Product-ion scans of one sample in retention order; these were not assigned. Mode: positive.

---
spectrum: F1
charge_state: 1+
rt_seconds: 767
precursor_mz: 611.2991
mz_values: [142.9387, 143.9386, 144.9341, 144.9428, 540.8428]
intensity_values: [100, 5, 63, 8, 4]

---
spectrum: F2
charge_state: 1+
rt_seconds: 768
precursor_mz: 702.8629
mz_values: [90.9772, 158.9643, 226.9517, 294.9399, 362.9262, 430.9108]
intensity_values: [41, 55, 100, 4, 17, 4]

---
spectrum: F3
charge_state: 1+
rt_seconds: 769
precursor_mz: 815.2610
mz_values: [142.9387, 611.2994, 679.2847, 747.2753]
intensity_values: [51, 100, 4, 14]

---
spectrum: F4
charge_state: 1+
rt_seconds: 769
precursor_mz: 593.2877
mz_values: [142.9387, 310.3098, 323.9001, 334.9095, 593.2866]
intensity_values: [100, 11, 7, 5, 68]

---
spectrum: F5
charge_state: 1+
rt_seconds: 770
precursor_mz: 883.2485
mz_values: [142.9387, 611.2993, 679.2863, 747.2731]
intensity_values: [42, 100, 6, 15]

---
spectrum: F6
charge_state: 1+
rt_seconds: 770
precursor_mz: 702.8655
mz_values: [90.9772, 158.9642, 226.9516, 294.9396, 362.9262, 430.9153]
intensity_values: [37, 47, 100, 5, 16, 5]

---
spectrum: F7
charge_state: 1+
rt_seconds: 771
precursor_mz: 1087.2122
mz_values: [90.9774, 142.9387, 226.9514, 515.5470, 611.2978, 734.0174, 747.2773, 778.5211, 880.2646, 934.5312]
intensity_values: [8, 24, 9, 5, 100, 6, 34, 6, 7, 6]

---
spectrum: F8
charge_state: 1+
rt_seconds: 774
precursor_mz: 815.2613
mz_values: [142.9387, 611.2991, 679.2867, 747.2745]
intensity_values: [51, 100, 5, 14]

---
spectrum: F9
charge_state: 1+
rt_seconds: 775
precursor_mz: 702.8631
mz_values: [90.9772, 158.9642, 226.9516, 294.9390, 362.9264, 430.9152]
intensity_values: [44, 54, 100, 6, 20, 5]

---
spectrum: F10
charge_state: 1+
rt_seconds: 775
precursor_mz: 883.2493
mz_values: [142.9387, 611.2993, 679.2872, 747.2758]
intensity_values: [45, 100, 5, 17]

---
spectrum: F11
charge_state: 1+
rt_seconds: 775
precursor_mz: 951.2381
mz_values: [142.9388, 611.2994, 679.2799, 747.2733]
intensity_values: [33, 100, 8, 29]

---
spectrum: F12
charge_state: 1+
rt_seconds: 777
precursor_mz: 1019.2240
mz_values: [90.9771, 142.9281, 142.9386, 226.9511, 403.3683, 509.8965, 540.0750, 560.3835, 611.2990, 627.9377, 679.2894, 747.2731]
intensity_values: [3, 5, 37, 3, 3, 4, 4, 4, 100, 4, 4, 36]

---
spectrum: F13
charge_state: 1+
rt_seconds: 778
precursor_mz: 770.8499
mz_values: [90.9772, 158.9642, 226.9516, 294.9394, 362.9268, 430.9152]
intensity_values: [36, 41, 100, 5, 17, 7]

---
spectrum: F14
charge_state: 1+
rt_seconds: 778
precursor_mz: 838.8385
mz_values: [90.9773, 158.9643, 226.9516, 362.9254, 430.9139]
intensity_values: [25, 49, 100, 20, 16]

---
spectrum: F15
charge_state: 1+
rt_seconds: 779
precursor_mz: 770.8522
mz_values: [90.9772, 158.9643, 226.9517, 294.9403, 362.9265, 430.9136]
intensity_values: [33, 45, 100, 4, 18, 7]

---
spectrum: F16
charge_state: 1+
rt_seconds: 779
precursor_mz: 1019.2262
mz_values: [90.9773, 142.9386, 168.0479, 226.9524, 332.8367, 502.1632, 611.2990, 679.2802, 747.2755, 757.7607]
intensity_values: [4, 39, 4, 5, 4, 4, 100, 4, 35, 4]

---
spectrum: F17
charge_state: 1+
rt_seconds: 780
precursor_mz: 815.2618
mz_values: [142.9387, 611.2996, 679.2888, 747.2753]
intensity_values: [48, 100, 6, 15]

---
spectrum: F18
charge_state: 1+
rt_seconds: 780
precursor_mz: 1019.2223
mz_values: [109.0999, 113.9736, 142.9387, 226.9526, 312.1945, 335.1124, 335.1514, 350.1542, 580.2285, 603.7867, 611.2994, 648.5745, 679.2792, 719.1270, 747.2755, 926.7263]
intensity_values: [4, 3, 39, 4, 4, 4, 4, 4, 4, 4, 100, 4, 5, 4, 34, 4]

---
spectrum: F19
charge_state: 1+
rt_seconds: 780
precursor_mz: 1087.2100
mz_values: [118.0769, 142.9386, 147.9127, 158.9640, 225.9973, 330.7285, 460.0021, 546.5479, 554.8923, 611.2992, 747.2777]
intensity_values: [6, 27, 6, 7, 5, 5, 5, 6, 6, 100, 46]

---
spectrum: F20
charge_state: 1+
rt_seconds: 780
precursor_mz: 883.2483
mz_values: [142.9387, 611.2991, 679.2880, 747.2743]
intensity_values: [40, 100, 4, 16]

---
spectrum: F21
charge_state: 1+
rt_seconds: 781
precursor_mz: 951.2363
mz_values: [142.9387, 611.2997, 679.2847, 747.2750]
intensity_values: [33, 100, 4, 26]

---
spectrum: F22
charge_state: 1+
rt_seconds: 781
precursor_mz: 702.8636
mz_values: [90.9772, 158.9642, 226.9516, 294.9393, 362.9262, 430.9139]
intensity_values: [40, 49, 100, 4, 17, 4]

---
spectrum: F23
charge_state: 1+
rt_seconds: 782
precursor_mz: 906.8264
mz_values: [90.9772, 158.9643, 226.9516, 294.9400, 362.9260, 430.9143, 498.8991]
intensity_values: [34, 49, 100, 5, 18, 20, 3]

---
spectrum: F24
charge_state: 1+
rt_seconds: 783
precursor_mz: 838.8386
mz_values: [90.9772, 158.9642, 226.9517, 294.9391, 362.9264, 430.9140]
intensity_values: [29, 44, 100, 5, 16, 16]

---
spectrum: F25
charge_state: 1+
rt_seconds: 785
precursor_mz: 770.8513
mz_values: [90.9772, 158.9642, 226.9516, 294.9384, 362.9265, 430.9138]
intensity_values: [33, 45, 100, 4, 18, 9]

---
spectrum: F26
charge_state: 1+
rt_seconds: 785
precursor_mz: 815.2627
mz_values: [142.9388, 270.9783, 490.5087, 611.2994, 679.2801, 747.2690]
intensity_values: [35, 4, 3, 100, 4, 15]

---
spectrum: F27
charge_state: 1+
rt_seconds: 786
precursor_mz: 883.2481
mz_values: [142.9388, 158.9646, 287.7011, 611.2991, 747.2734, 797.0411]
intensity_values: [35, 5, 3, 100, 15, 4]

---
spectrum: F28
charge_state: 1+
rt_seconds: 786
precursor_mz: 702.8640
mz_values: [90.9772, 158.9643, 226.9517, 294.9397, 362.9267, 430.9147]
intensity_values: [40, 51, 100, 4, 16, 5]

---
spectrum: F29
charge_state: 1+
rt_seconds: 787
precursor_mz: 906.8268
mz_values: [90.9772, 158.9642, 226.9517, 294.9404, 362.9264, 430.9143]
intensity_values: [33, 45, 100, 4, 20, 17]

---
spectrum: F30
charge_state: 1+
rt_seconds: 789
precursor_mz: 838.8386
mz_values: [90.9772, 158.9642, 226.9517, 294.9390, 362.9266, 430.9138]
intensity_values: [30, 44, 100, 5, 21, 16]

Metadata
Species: Stachytarpheta cayennensis
MS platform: Q Exactive
Run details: extract: methanol-water (4:1); material: plant; latitude and longitude as deposited: 21.64 N, 158.07 W; method: C18 reverse phase, positive mode, Q Exactive
Dataset: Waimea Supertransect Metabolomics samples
